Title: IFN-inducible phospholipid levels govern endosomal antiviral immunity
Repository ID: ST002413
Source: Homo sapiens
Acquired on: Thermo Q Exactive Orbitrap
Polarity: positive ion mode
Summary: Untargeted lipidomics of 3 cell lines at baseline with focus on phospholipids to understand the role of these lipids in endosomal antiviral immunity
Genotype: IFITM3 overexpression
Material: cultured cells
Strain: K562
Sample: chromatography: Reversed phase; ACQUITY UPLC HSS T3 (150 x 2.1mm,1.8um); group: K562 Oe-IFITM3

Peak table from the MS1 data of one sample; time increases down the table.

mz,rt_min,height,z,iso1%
170.167,11.45,3.2e4,-,-
911.765,11.45,3.0e4,1,42
160.097,11.45,3.0e4,-,-
425.287,11.45,2.8e4,-,-
449.149,11.45,2.7e4,-,-
226.180,11.45,2.6e4,-,-
196.181,11.45,2.4e4,-,-
132.133,11.45,2.2e4,-,-
249.240,11.45,2.0e4,-,-
706.706,11.45,2.0e4,-,-
126.092,11.45,1.8e4,-,-
278.288,11.45,1.8e4,-,-
917.764,11.45,1.7e4,1,86
186.168,11.45,1.7e4,-,-
627.612,11.45,1.7e4,-,-
612.592,11.45,1.6e4,-,-
250.251,11.45,1.5e4,-,-
235.250,11.45,1.4e4,-,-
249.267,11.45,1.3e4,-,-
496.899,11.45,1.2e4,-,-
292.876,11.45,1.2e4,-,-
875.689,11.45,1.2e4,-,-
663.570,11.47,6.3e4,1,49
277.216,11.47,4.8e4,-,-
721.624,11.47,4.5e4,-,-
313.143,11.47,1.5e4,-,-
150.128,11.47,1.4e4,-,-
140.126,11.47,1.3e4,-,-
215.978,11.47,1.3e4,-,-
239.248,11.47,1.1e4,-,-
295.227,11.48,5.7e4,-,-
804.709,11.48,4.6e4,1,50
745.631,11.48,3.6e4,-,-
626.608,11.48,2.3e4,-,-
952.711,11.48,1.8e4,-,-
1204.334,11.48,1.6e4,-,-
467.409,11.48,1.6e4,-,-
395.312,11.48,1.6e4,-,-
242.248,11.48,1.4e4,-,-
152.107,11.48,1.2e4,-,-
166.159,11.48,1.2e4,-,-
413.362,11.48,1.1e4,-,-
372.319,11.48,1.0e4,-,-
154.142,11.50,6.0e4,-,-
212.201,11.50,5.3e4,-,-
130.123,11.50,5.0e4,-,-
708.722,11.50,3.9e4,1,56
752.748,11.50,3.8e4,1,60
152.143,11.50,3.3e4,-,-
159.113,11.50,3.2e4,-,-
226.217,11.50,3.0e4,-,-
185.173,11.50,2.9e4,-,-
712.680,11.50,2.4e4,-,-
771.647,11.50,2.2e4,-,-
244.191,11.50,1.8e4,-,-
129.130,11.50,1.6e4,-,-
234.917,11.50,1.4e4,-,-
336.326,11.50,1.4e4,-,-
830.725,11.50,1.4e4,-,-
266.259,11.50,1.3e4,-,-
180.175,11.50,1.2e4,-,-
170.118,11.50,1.1e4,-,-
424.363,11.50,1.0e4,-,-
189.139,11.50,8.9e3,-,-
884.754,11.50,9.4e4,1,59
441.261,11.50,2.3e4,-,-
868.737,11.50,2.1e4,1,61
911.666,11.50,1.6e4,-,-
824.768,11.50,1.5e4,-,-
271.227,11.50,1.4e4,-,-
225.148,11.50,1.3e4,-,-
312.253,11.50,1.2e4,-,-
155.107,11.50,1.2e4,-,-
894.751,11.53,5.2e4,1,56
628.587,11.53,5.0e4,1,40
850.698,11.53,4.1e4,-,-
1152.889,11.53,3.7e4,1,85
1075.915,11.53,2.9e4,1,57
797.662,11.53,2.7e4,-,-
267.195,11.53,2.4e4,-,-
302.196,11.53,1.9e4,-,-
183.078,11.53,1.8e4,-,-
925.782,11.53,1.2e4,-,-
1110.842,11.53,1.1e4,-,-
954.712,11.53,1.1e4,-,-
159.042,11.53,9.1e3,-,-
920.769,11.53,4.4e4,1,58
1093.925,11.53,3.4e4,-,-
143.154,11.53,3.3e4,-,-
550.628,11.53,3.1e4,1,43
387.180,11.53,2.8e4,-,-
155.100,11.53,2.4e4,-,-
297.242,11.53,2.2e4,-,-
1266.976,11.53,2.2e4,-,-
759.647,11.53,1.6e4,-,-
1268.979,11.53,1.2e4,-,-
531.440,11.53,1.1e4,-,-
823.678,11.53,1.1e4,-,-
167.034,11.53,1.1e4,-,-
960.825,11.56,8.1e4,1,71
